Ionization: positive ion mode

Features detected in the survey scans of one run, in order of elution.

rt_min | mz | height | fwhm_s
17.71 | 691.696 | 2.7e1 | 6
17.71 | 558.488 | 2.6e1 | 5
17.71 | 583.471 | 2.5e1 | 5
17.71 | 494.468 | 2.2e1 | 7
17.72 | 603.555 | 5.6e1 | 11
17.72 | 538.531 | 5.0e1 | 3
17.72 | 547.478 | 3.7e1 | 8
17.72 | 645.608 | 3.6e1 | 3
17.72 | 520.484 | 3.1e1 | 9
17.72 | 443.335 | 2.5e1 | 4
17.72 | 619.590 | 5.1e1 | 4
17.72 | 522.482 | 4.3e1 | 4
17.72 | 560.512 | 4.3e1 | 5
17.72 | 682.656 | 4.1e1 | 4
17.72 | 537.509 | 3.9e1 | 5
17.72 | 413.275 | 3.8e1 | 3
17.72 | 525.510 | 3.6e1 | 6
17.72 | 539.536 | 3.4e1 | 7
17.72 | 541.541 | 3.2e1 | 3
17.72 | 671.620 | 2.7e1 | 2
17.72 | 339.343 | 1.7e1 | 4
17.73 | 593.574 | 7.0e1 | 4
17.73 | 630.580 | 6.5e1 | 7
17.73 | 591.552 | 6.1e1 | 8
17.73 | 690.680 | 5.1e1 | 4
17.73 | 663.455 | 3.9e1 | 3
17.73 | 559.478 | 3.6e1 | 4
17.73 | 642.592 | 3.4e1 | 6
17.73 | 385.291 | 3.0e1 | 3
17.73 | 508.475 | 2.8e1 | 4
17.73 | 496.478 | 2.8e1 | 9
17.73 | 505.437 | 2.4e1 | 5
17.73 | 495.471 | 2.0e1 | 4
17.74 | 607.591 | 5.8e1 | 5
17.74 | 581.575 | 5.1e1 | 4
17.74 | 627.558 | 4.2e1 | 11
17.74 | 704.682 | 3.8e1 | 2
17.74 | 481.431 | 1.7e1 | 4
17.75 | 554.546 | 5.9e1 | 9
17.75 | 588.536 | 5.7e1 | 7
17.75 | 664.651 | 5.5e1 | 5
17.75 | 630.592 | 5.5e1 | 4
17.75 | 579.551 | 5.3e1 | 7
17.75 | 684.623 | 4.3e1 | 6
17.75 | 565.543 | 4.2e1 | 5
17.75 | 647.613 | 4.1e1 | 5
17.75 | 520.468 | 3.7e1 | 7
17.75 | 313.235 | 2.9e1 | 4
17.75 | 731.576 | 1.7e1 | 3
17.75 | 106.085 | 1.5e1 | 3
17.76 | 568.578 | 6.2e1 | 7
17.76 | 595.583 | 6.0e1 | 6
17.76 | 652.658 | 5.9e1 | 4
17.76 | 589.537 | 5.0e1 | 8
17.76 | 574.524 | 5.0e1 | 12
17.76 | 563.527 | 4.8e1 | 5
17.76 | 678.686 | 4.8e1 | 4
17.76 | 700.666 | 3.6e1 | 4
17.76 | 521.475 | 2.7e1 | 5
17.77 | 538.524 | 6.3e1 | 2
17.77 | 605.572 | 6.1e1 | 5
17.77 | 562.522 | 5.8e1 | 6
17.77 | 644.599 | 5.8e1 | 6
17.77 | 617.563 | 4.8e1 | 8
17.77 | 532.482 | 3.8e1 | 2
17.77 | 546.504 | 3.5e1 | 4
17.77 | 719.702 | 1.5e1 | 3
17.78 | 540.548 | 5.0e1 | 3
17.78 | 694.698 | 4.4e1 | 6
17.78 | 670.607 | 4.2e1 | 3
17.78 | 265.964 | 3.4e1 | 2
17.78 | 586.521 | 4.1e1 | 3
17.78 | 654.605 | 3.2e1 | 5
17.78 | 487.367 | 2.2e1 | 4
17.79 | 662.650 | 5.4e1 | 5
17.81 | 690.588 | 2.0e1 | 5
17.82 | 304.890 | 7.1e1 | 4
17.82 | 102.508 | 6.4e1 | 2
17.82 | 103.507 | 3.6e1 | 3
17.83 | 158.004 | 5.4e1 | 4
17.83 | 109.966 | 2.6e1 | 2
17.83 | 199.984 | 3.9e1 | 4
17.83 | 240.888 | 3.2e1 | 4
17.84 | 114.971 | 3.8e1 | 3
17.84 | 163.990 | 2.4e1 | 9
17.84 | 180.968 | 2.1e1 | 5
17.85 | 124.958 | 2.4e1 | 5
17.87 | 239.891 | 6.2e1 | 5
17.88 | 353.831 | 5.5e1 | 4
17.88 | 396.742 | 4.5e1 | 4
17.88 | 413.736 | 3.4e1 | 2
17.88 | 255.921 | 1.7e1 | 4
17.88 | 355.834 | 1.5e1 | 4
17.89 | 354.837 | 4.5e1 | 4
17.89 | 180.955 | 1.3e1 | 4
17.90 | 160.954 | 2.7e1 | 4
17.91 | 508.706 | 1.5e1 | 6
17.93 | 112.959 | 6.7e1 | 20
17.94 | 153.960 | 2.6e1 | 4
17.94 | 109.021 | 2.0e1 | 7
